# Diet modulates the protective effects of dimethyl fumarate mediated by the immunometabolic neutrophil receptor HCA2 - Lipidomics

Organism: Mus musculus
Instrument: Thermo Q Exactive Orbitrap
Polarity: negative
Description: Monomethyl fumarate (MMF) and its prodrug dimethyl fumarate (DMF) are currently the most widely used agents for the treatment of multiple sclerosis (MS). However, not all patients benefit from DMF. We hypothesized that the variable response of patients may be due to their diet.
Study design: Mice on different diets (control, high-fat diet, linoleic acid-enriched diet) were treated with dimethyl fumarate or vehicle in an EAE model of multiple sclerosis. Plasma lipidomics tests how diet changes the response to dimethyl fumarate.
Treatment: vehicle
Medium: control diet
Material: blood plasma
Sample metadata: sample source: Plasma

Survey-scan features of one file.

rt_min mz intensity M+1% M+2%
15.62 891.633 8.0e4 - -
15.62 663.350 6.0e4 - -
15.62 850.563 4.7e4 - -
15.62 673.378 4.7e4 58 -
15.62 802.486 4.5e4 - -
15.62 938.649 4.2e4 - -
15.62 429.152 3.9e4 - -
15.62 1391.546 3.7e4 - -
15.62 612.869 3.0e4 - -
15.62 1527.524 2.8e4 90 -
15.65 1564.910 1.6e5 75 44
15.65 957.743 9.7e4 57 -
15.65 1383.875 8.6e4 68 -
15.65 1632.897 7.1e4 107 -
15.65 860.851 6.3e4 - -
15.65 833.624 5.8e4 - -
15.65 700.913 4.0e4 - -
15.65 1214.602 3.9e4 - -
15.65 565.127 3.8e4 - -
15.65 874.867 3.8e4 - -
15.65 1325.564 3.6e4 - -
15.65 582.883 3.5e4 - -
15.65 630.887 3.3e4 - -
15.65 616.930 3.3e4 - -
15.65 942.854 3.2e4 - -
15.65 900.607 2.9e4 - -
15.65 996.826 2.8e4 - -
15.68 792.593 1.3e5 58 -
15.68 640.592 6.8e4 54 -
15.68 1212.635 5.9e4 50 -
15.68 632.927 4.9e4 - -
15.68 594.585 4.7e4 - -
15.68 1451.863 4.5e4 77 -
15.68 605.890 4.3e4 - -
15.68 774.618 3.3e4 - -
15.68 860.582 3.1e4 - -
15.68 1619.553 2.9e4 - -
15.68 850.822 2.9e4 - -
15.68 824.469 2.8e4 - -
15.71 864.615 1.8e5 51 -
